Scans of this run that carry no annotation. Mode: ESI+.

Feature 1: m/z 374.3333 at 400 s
- 105.0393:1000
- 374.3318:243
- 122.0682:149
- 106.0429:115
- 270.2650:61
- 123.0717:35
- 103.0240:21

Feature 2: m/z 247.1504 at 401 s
- 124.0588:1000
- 148.0624:138
- 120.0520:123
- 154.0479:71
- 165.0878:66
- 70.0288:51
- 83.0255:47
- 98.0276:33
- 125.0577:29
- 121.0530:27
- 103.0235:26
- 107.0313:24

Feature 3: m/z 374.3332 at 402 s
- 105.0395:1000
- 374.3330:148
- 122.0694:112
- 106.0434:78
- 103.0235:44
- 79.0205:36

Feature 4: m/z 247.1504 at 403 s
- 124.0593:1000
- 148.0628:284
- 120.0519:209
- 154.0479:132
- 165.0898:109
- 107.0293:84
- 125.0606:80
- 83.0290:59
- 103.0221:36
- 149.0553:30
- 91.0217:28
- 153.0419:27

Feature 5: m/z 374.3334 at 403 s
- 105.0397:1000
- 374.3352:279
- 122.0680:208
- 106.0439:152
- 270.2684:50
- 79.0219:47
- 109.0701:42
- 82.9112:32

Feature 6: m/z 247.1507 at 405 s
- 124.0589:1000
- 148.0621:244
- 165.0907:122
- 120.0522:89
- 154.0491:89
- 107.0290:77
- 125.0627:53
- 83.0262:51
- 189.0900:39
- 172.0872:32

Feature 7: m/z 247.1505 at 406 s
- 124.0592:1000
- 148.0623:159
- 154.0482:106
- 120.0522:92
- 107.0301:83
- 165.0900:81
- 98.0277:56
- 125.0590:41
- 83.0270:39
- 189.0903:31
- 172.0930:28
- 70.0293:22
- 149.0638:21

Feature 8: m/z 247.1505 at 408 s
- 124.0585:1000
- 148.0607:332
- 154.0493:141
- 120.0508:83
- 107.0317:65
- 165.0871:64
- 83.0263:60
- 189.0894:47
- 125.0624:42
- 70.0299:31
- 103.0242:28
- 121.0559:26
- 206.1151:24

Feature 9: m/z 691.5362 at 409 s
- 550.5161:1000
- 299.2443:640
- 549.4849:464
- 551.5195:401
- 326.2945:332
- 300.2492:111
- 311.2820:102
- 521.4552:102
- 689.5142:90
- 523.4681:87
- 327.3012:79
- 522.4725:76
- 552.5166:76
- 268.2483:53
- 109.0712:46
- 285.2310:39
- 95.0562:38
- 85.0679:37
- 233.2084:37
- 135.0910:36
- 553.5309:35
- 312.2803:31
- 353.2627:31
- 524.4686:29
- 593.5566:27
- 207.1907:24
- 301.2592:24

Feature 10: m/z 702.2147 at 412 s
- 355.0591:1000
- 359.0183:491
- 299.0490:464
- 223.0462:377
- 356.0610:307
- 284.9959:278
- 429.0833:204
- 360.0193:200
- 371.0923:191
- 194.9823:170
- 357.0571:161
- 300.0494:152
- 225.0260:143
- 281.0382:138
- 297.0703:131
- 430.0868:123
- 341.0094:108
- 372.0936:99
- 266.9824:90
- 373.0736:89
- 149.0211:84
- 299.2498:80
- 358.0569:80
- 431.0798:74
- 361.0186:71
- 285.9978:69
- 91.0253:67
- 445.1140:64

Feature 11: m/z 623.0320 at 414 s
- 540.0034:1000
- 623.0323:873
- 477.9854:424
- 558.0154:317
- 393.9632:247
- 475.9890:229
- 455.9826:219
- 413.9708:173
- 331.9433:156
- 415.9662:135
- 351.9494:95
- 541.0067:92
- 289.9300:86
- 457.9785:70
- 287.9337:56
- 291.9253:55
- 269.9226:55
- 290.9138:54
- 395.9592:48
- 333.9390:47
- 391.9673:46
- 311.9351:46
- 353.9461:46
- 329.9470:45
- 125.9637:40
- 309.9399:39
- 373.9575:37
- 274.9180:35

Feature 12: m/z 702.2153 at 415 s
- 355.0598:1000
- 299.0490:570
- 359.0194:432
- 223.0455:372
- 356.0591:346
- 284.9969:336
- 371.0924:208
- 429.0811:208
- 225.0267:191
- 357.0582:180
- 341.0052:168
- 360.0199:150
- 194.9831:139
- 300.0508:127
- 281.0389:120
- 149.0200:111
- 297.0711:106
- 266.9844:101
- 301.0455:100
- 361.0157:99
- 373.0854:96
- 372.0928:95
- 430.0855:91
- 167.0329:70
- 431.0827:63
- 73.0127:62
- 224.0449:60
- 342.0069:59

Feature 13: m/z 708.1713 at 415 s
- 708.1710:1000
- 357.0598:271
- 299.2432:123
- 223.0466:123
- 355.0623:123
- 358.0599:106
- 224.0479:104
- 225.0446:92
- 284.9965:91
- 551.3305:90
- 361.0181:86
- 360.0175:85
- 299.0506:77
- 311.2836:71
- 137.1062:66
- 362.0166:66
- 301.0467:66
- 281.0389:63
- 356.0602:62
- 285.9974:59
- 300.0504:58
- 359.0519:55
- 607.3806:52
- 359.0184:48
- 537.4797:47
- 524.4712:47
- 167.0316:46
- 194.9805:45

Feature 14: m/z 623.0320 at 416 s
- 540.0035:1000
- 623.0314:806
- 477.9853:390
- 558.0152:348
- 475.9886:244
- 393.9624:244
- 455.9816:211
- 413.9709:160
- 415.9668:152
- 331.9434:151
- 351.9503:95
- 541.0062:92
- 289.9307:85
- 457.9772:73
- 291.9255:55
- 353.9453:55
- 269.9228:50
- 311.9356:48
- 395.9616:48
- 125.9639:47
- 287.9337:45
- 290.9144:44
- 373.9540:43
- 329.9463:43
- 478.9814:39
- 411.9753:39
- 309.9386:37

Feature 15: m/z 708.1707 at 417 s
- 708.1729:1000
- 357.0569:249
- 299.2456:176
- 356.0628:144
- 361.0179:142
- 358.0551:126
- 607.3878:124
- 355.0598:114
- 299.0504:98
- 495.2639:92
- 663.4547:91
- 551.3285:89
- 373.0882:87
- 284.7977:84
- 285.9993:84
- 359.0177:78
- 497.2669:76
- 301.0492:75
- 311.2471:75
- 154.9846:73
- 223.0462:68
- 226.0246:67
- 593.5513:67
- 224.0441:66
- 225.0470:61
- 496.2704:56
- 537.4768:56
- 300.0531:53

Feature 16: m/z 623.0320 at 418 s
- 540.0038:1000
- 623.0315:774
- 477.9851:395
- 558.0145:315
- 393.9631:256
- 475.9901:246
- 455.9827:182
- 413.9706:155
- 415.9670:140
- 331.9434:127
- 351.9501:107
- 541.0060:87
- 289.9304:81
- 457.9787:61
- 290.9144:61
- 373.9546:57
- 395.9597:51
- 125.9640:51
- 353.9461:49
- 287.9346:48
- 269.9224:46
- 311.9370:44
- 291.9263:43
- 333.9388:42
- 478.9818:41
- 274.9185:35
- 309.9400:34
- 329.9468:32

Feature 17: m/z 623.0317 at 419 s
- 540.0039:1000
- 623.0317:746
- 477.9843:379
- 558.0141:302
- 475.9890:236
- 455.9821:230
- 393.9626:223
- 415.9659:138
- 413.9696:136
- 331.9433:135
- 351.9505:90
- 541.0071:83
- 289.9303:78
- 457.9774:65
- 291.9260:51
- 373.9555:45
- 290.9142:44
- 353.9467:42
- 269.9221:41
- 309.9393:40
- 287.9349:38
- 395.9584:38
- 329.9462:37
- 125.9637:36
- 349.9552:35
- 411.9757:33

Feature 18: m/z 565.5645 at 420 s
- 282.2652:1000
- 310.2991:822
- 283.2693:238
- 311.3022:234
- 281.2802:201
- 309.3145:180
- 327.3270:156
- 299.2920:111
- 284.2726:43
- 328.3232:41
- 300.2946:39
- 151.1226:24
- 120.0611:22
- 140.0414:22

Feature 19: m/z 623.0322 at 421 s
- 540.0036:1000
- 623.0317:712
- 477.9845:381
- 558.0146:309
- 393.9632:244
- 455.9828:220
- 475.9893:219
- 413.9708:155
- 415.9655:151
- 331.9433:131
- 351.9497:99
- 541.0061:89
- 289.9295:77
- 457.9770:61
- 269.9227:50
- 290.9141:49
- 353.9457:48
- 329.9471:47
- 373.9564:46
- 333.9395:43
- 291.9256:43
- 287.9341:42
- 478.9838:40
- 349.9542:40
- 395.9601:38
- 125.9642:38
- 309.9403:34
- 274.9184:34

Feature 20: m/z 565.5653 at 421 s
- 310.2986:1000
- 282.2663:963
- 311.3000:210
- 327.3237:182
- 283.2692:177
- 281.2814:167
- 309.3141:157
- 299.2932:141
- 565.5593:48
- 312.3030:45
- 328.3278:42
- 300.2935:39
- 284.2722:37
- 109.0718:26

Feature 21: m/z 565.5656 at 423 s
- 310.2981:1000
- 282.2657:969
- 283.2683:248
- 299.2930:199
- 311.3011:199
- 281.2831:134
- 327.3269:134
- 309.3153:121
- 565.5657:56
- 300.2952:43
- 328.3307:36
- 312.3078:33
- 284.2759:28

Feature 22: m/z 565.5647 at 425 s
- 282.2657:1000
- 310.2980:844
- 299.2919:182
- 311.3036:179
- 283.2684:175
- 281.2815:151
- 327.3265:149
- 309.3135:130
- 300.2954:39
- 284.2731:32
- 565.5635:24
- 312.3049:23
- 328.3275:22

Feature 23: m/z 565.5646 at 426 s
- 282.2655:1000
- 310.2986:917
- 311.3015:243
- 327.3271:214
- 283.2689:205
- 299.2931:202
- 309.3139:201
- 281.2804:135
- 300.2979:43
- 328.3276:42
- 565.5683:26
- 312.3062:21

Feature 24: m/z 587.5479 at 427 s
- 587.5464:1000
- 558.0135:121
- 585.4262:48
- 310.3022:37
- 586.0421:36
- 455.9842:29
- 475.9911:25
- 109.0739:18
- 585.0570:15

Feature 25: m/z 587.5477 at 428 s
- 587.5486:1000
- 558.0133:64
- 585.4352:27
- 475.9913:25
- 455.9812:20
- 411.9803:14
- 475.1781:13
- 585.5035:13

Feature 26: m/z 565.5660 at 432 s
- 310.2989:1000
- 282.2655:997
- 311.3013:228
- 283.2692:193
- 299.2926:177
- 327.3260:165
- 281.2808:144
- 309.3145:143
- 300.2958:39
- 328.3282:39
- 565.5646:28
- 284.2740:26
- 312.3047:23

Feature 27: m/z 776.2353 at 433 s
- 355.0603:1000
- 299.0495:566
- 359.0178:403
- 356.0610:355
- 223.0455:334
- 357.0587:333
- 371.0925:286
- 284.9959:238
- 429.0826:232
- 194.9820:173
- 300.0500:161
- 225.0258:157
- 360.0192:151
- 372.0896:148
- 341.0087:133
- 281.0377:129
- 301.0485:124
- 430.0818:101
- 445.1116:87
- 167.0313:83
- 224.0479:82
- 361.0166:76
- 358.0611:72
- 446.1189:71
- 431.0828:64
- 266.9847:63
- 373.0756:58
- 342.0103:57

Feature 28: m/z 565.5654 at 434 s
- 282.2654:1000
- 310.2986:994
- 283.2694:229
- 311.3025:213
- 299.2930:192
- 281.2816:157
- 327.3260:152
- 309.3145:146
- 328.3286:46
- 300.2957:44
- 565.5668:41
- 312.3075:40

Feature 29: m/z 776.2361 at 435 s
- 355.0604:1000
- 359.0197:438
- 299.0496:402
- 356.0616:342
- 284.9956:271
- 223.0461:258
- 371.0924:209
- 429.0814:188
- 357.0611:177
- 360.0215:175
- 225.0253:143
- 300.0500:131
- 341.0085:111
- 281.0379:101
- 301.0506:96
- 430.0828:94
- 167.0315:90
- 372.0924:83
- 266.9843:80
- 297.0695:78
- 361.0158:71
- 373.0838:71
- 149.0195:71
- 285.9964:70
- 286.9941:67
- 431.0830:65
- 415.0300:65
- 342.0098:58

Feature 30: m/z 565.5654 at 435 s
- 282.2654:1000
- 310.2989:991
- 311.3027:260
- 283.2693:233
- 309.3148:171
- 281.2816:147
- 327.3262:141
- 299.2931:138
- 328.3291:50
- 565.5647:49
- 300.2935:40
- 284.2728:27
- 312.3080:22

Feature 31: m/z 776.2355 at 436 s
- 355.0605:1000
- 299.0500:452
- 359.0192:428
- 356.0604:378
- 284.9960:310
- 223.0464:262
- 371.0927:227
- 357.0582:179
- 429.0842:170
- 281.0381:147
- 300.0511:141
- 360.0191:136
- 225.0249:129
- 341.0079:123
- 361.0178:102
- 167.0331:97
- 430.0834:91
- 372.0931:90
- 149.0201:81
- 297.0694:78
- 285.9952:77
- 301.0493:76
- 373.0803:75
- 224.0475:70
- 194.9840:65
- 358.0607:59
- 266.9848:57
- 282.0366:52

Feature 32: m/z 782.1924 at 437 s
- 782.1924:1000
- 357.0552:552
- 355.0610:438
- 356.0638:398
- 358.0573:324
- 299.0526:321
- 607.3932:249
- 361.0202:188
- 300.0508:178
- 360.0178:177
- 225.0397:175
- 301.0440:172
- 281.0378:153
- 373.0924:152
- 194.9817:146
- 372.0905:137
- 495.2664:136
- 359.0193:125
- 551.3236:124
- 224.0480:119
- 223.0464:117
- 124.0602:117
- 371.0896:110
- 286.9952:108
- 362.0192:107
- 608.3809:97
- 663.4579:95
- 284.9970:93

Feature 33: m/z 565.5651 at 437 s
- 282.2659:1000
- 310.2984:895
- 283.2695:247
- 311.3024:225
- 281.2816:149
- 309.3142:140
- 299.2928:137
- 327.3260:133
- 300.2963:50
- 328.3276:41
- 565.5665:25
- 284.2758:25
- 312.3095:23

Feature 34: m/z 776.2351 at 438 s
- 355.0602:1000
- 299.0497:529
- 359.0184:381
- 356.0602:371
- 223.0460:364
- 371.0919:261
- 284.9968:257
- 357.0591:185
- 429.0831:185
- 300.0497:184
- 281.0368:144
- 225.0257:131
- 194.9814:117
- 360.0190:109
- 167.0330:104
- 372.0881:103
- 224.0476:98
- 430.0812:93
- 373.0801:88
- 341.0052:86
- 301.0480:80
- 297.0705:80
- 266.9836:77
- 445.1157:77
- 361.0160:67
- 358.0579:64
- 415.0296:53
- 285.9940:50

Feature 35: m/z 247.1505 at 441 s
- 124.0589:1000
- 148.0622:186
- 154.0488:102
- 107.0301:85
- 165.0894:55
- 120.0514:51
- 83.0278:50
- 98.0281:28
- 103.0259:25
- 125.0616:25
- 217.1215:20

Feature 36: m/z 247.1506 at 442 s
- 124.0585:1000
- 148.0619:273
- 125.0618:146
- 154.0483:134
- 120.0526:123
- 165.0906:114
- 107.0307:72
- 98.0271:62
- 83.0272:53
- 70.0282:38
- 172.0880:34
- 121.0592:26
- 105.0402:25
- 149.0652:22

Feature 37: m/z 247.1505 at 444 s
- 124.0590:1000
- 148.0622:308
- 165.0905:113
- 120.0521:92
- 125.0612:70
- 103.0237:55
- 154.0488:53
- 83.0275:46
- 107.0280:38
- 70.0283:31
- 173.0946:25
- 98.0307:25
- 149.0606:22

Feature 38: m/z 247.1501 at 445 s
- 124.0587:1000
- 148.0606:251
- 165.0890:136
- 125.0613:99
- 120.0520:76
- 154.0489:74
- 107.0300:71
- 83.0260:46
- 153.0424:35
- 189.0927:33
- 98.0303:29
- 103.0249:25

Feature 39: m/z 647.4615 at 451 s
- 647.4600:1000
- 347.1668:240
- 441.2821:238
- 348.1714:120
- 147.0926:73
- 385.2237:58
- 291.0963:58
- 442.2886:54
- 588.5514:46
- 587.5416:34
- 235.0389:32
- 404.2376:30

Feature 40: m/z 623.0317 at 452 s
- 540.0035:1000
- 623.0310:765
- 477.9850:406
- 558.0146:350
- 393.9625:239
- 475.9893:226
- 455.9815:215
- 413.9698:148
- 415.9649:145
- 331.9435:130
- 351.9500:112
- 541.0066:95
- 289.9300:90
- 457.9778:66
- 269.9206:60
- 287.9338:53
- 290.9141:52
- 291.9260:50
- 373.9557:48
- 333.9388:47
- 353.9488:47
- 329.9453:43
- 395.9579:43
- 411.9738:42
- 478.9862:39
- 309.9395:36
- 349.9564:34
- 125.9638:34

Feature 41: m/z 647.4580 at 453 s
- 647.4587:1000
- 347.1671:225
- 441.2856:196
- 147.0904:131
- 348.1715:98
- 291.1021:70
- 235.0333:47
- 587.5458:47
- 645.4492:43
- 591.3981:40
- 137.0324:38
- 351.1745:33
- 645.5483:32
- 442.2856:32
- 644.5515:30
- 189.1381:28

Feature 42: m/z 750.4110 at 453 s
- 709.3835:1000
- 711.3837:525
- 710.3860:396
- 712.3865:210
- 713.3940:36
- 198.9539:20
- 693.3428:20

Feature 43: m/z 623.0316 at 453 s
- 540.0042:1000
- 623.0320:773
- 477.9844:389
- 558.0159:335
- 393.9634:244
- 475.9898:241
- 455.9819:211
- 331.9427:143
- 413.9704:139
- 415.9662:135
- 351.9497:108
- 541.0072:86
- 289.9284:76
- 457.9772:70
- 373.9565:62
- 353.9456:59
- 269.9223:53
- 290.9150:53
- 395.9597:50
- 287.9352:45
- 329.9483:43
- 478.9834:42
- 333.9391:40
- 311.9366:39
- 274.9186:37
- 291.9254:37

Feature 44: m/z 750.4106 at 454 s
- 709.3828:1000
- 711.3831:553
- 710.3853:492
- 712.3835:183
- 713.3923:40
- 693.3556:27
- 750.4213:24

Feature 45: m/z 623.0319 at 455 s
- 540.0036:1000
- 623.0319:706
- 477.9855:408
- 558.0148:340
- 393.9627:256
- 475.9895:221
- 455.9826:218
- 413.9711:168
- 415.9663:141
- 331.9439:140
- 541.0068:104
- 289.9303:98
- 351.9496:96
- 457.9775:62
- 290.9149:60
- 353.9465:57
- 333.9397:51
- 291.9258:48
- 395.9597:48
- 269.9235:44
- 287.9342:43
- 559.0174:43
- 373.9545:43
- 349.9530:41
- 125.9642:40
- 329.9486:39
- 478.9855:37
- 292.9106:33

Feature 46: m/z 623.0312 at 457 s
- 540.0031:1000
- 623.0314:794
- 477.9845:401
- 558.0142:339
- 393.9637:269
- 475.9886:228
- 455.9818:222
- 413.9696:172
- 331.9431:155
- 415.9666:135
- 351.9505:101
- 541.0051:92
- 457.9790:82
- 289.9302:68
- 269.9210:58
- 373.9535:52
- 291.9258:50
- 353.9441:49
- 287.9336:48
- 290.9137:46
- 309.9403:45
- 125.9641:44
- 333.9367:43
- 395.9575:43
- 329.9468:42
- 391.9670:41
- 411.9734:39
- 311.9343:36

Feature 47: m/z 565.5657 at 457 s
- 282.2658:1000
- 310.2977:918
- 311.3008:240
- 283.2684:205
- 327.3229:195
- 299.2921:193
- 281.2806:130
- 309.3181:121
- 300.2951:65
- 565.5599:50
- 328.3289:45
- 327.2778:40
- 284.2764:25
- 299.2404:25
- 312.2979:23
- 551.5052:23

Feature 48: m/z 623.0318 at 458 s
- 540.0036:1000
- 623.0311:718
- 477.9843:391
- 558.0154:316
- 393.9632:257
- 475.9890:223
- 455.9811:199
- 413.9704:164
- 331.9430:157
- 415.9660:139
- 351.9497:98
- 289.9300:95
- 541.0060:88
- 457.9763:61
- 125.9634:52
- 353.9465:52
- 373.9553:51
- 329.9463:51
- 290.9134:49
- 291.9256:49
- 395.9591:47
- 287.9360:47
- 245.9198:43
- 391.9632:43
- 269.9236:43
- 333.9393:38
- 352.9360:36
- 311.9354:35

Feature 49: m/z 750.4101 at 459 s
- 709.3826:1000
- 711.3807:523
- 710.3849:476
- 712.3842:213
- 713.3922:43
- 198.9542:30
- 693.3493:28
- 124.0580:21
- 283.2454:20

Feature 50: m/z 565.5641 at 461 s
- 282.2656:1000
- 310.2986:865
- 281.2825:225
- 299.2914:188
- 327.3242:151
- 311.3030:147
- 309.3140:146
- 283.2708:102
- 284.2883:74
- 563.3709:71
- 300.2970:62
- 341.2947:56
- 105.0404:47

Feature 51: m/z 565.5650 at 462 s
- 282.2654:1000
- 310.2984:966
- 283.2688:237
- 299.2955:231
- 311.3028:225
- 281.2821:141
- 327.3283:122
- 309.3111:107
- 312.3000:91
- 284.2792:71
- 563.3680:68
- 562.4203:65
- 328.3309:51

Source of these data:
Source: Staphylococcus sp.
Instrument: impact HD
Study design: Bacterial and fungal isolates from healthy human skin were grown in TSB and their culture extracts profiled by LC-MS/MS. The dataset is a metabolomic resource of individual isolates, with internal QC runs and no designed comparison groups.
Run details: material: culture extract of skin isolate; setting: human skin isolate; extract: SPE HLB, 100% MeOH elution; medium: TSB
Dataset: Human Skin Microbiome Isolates
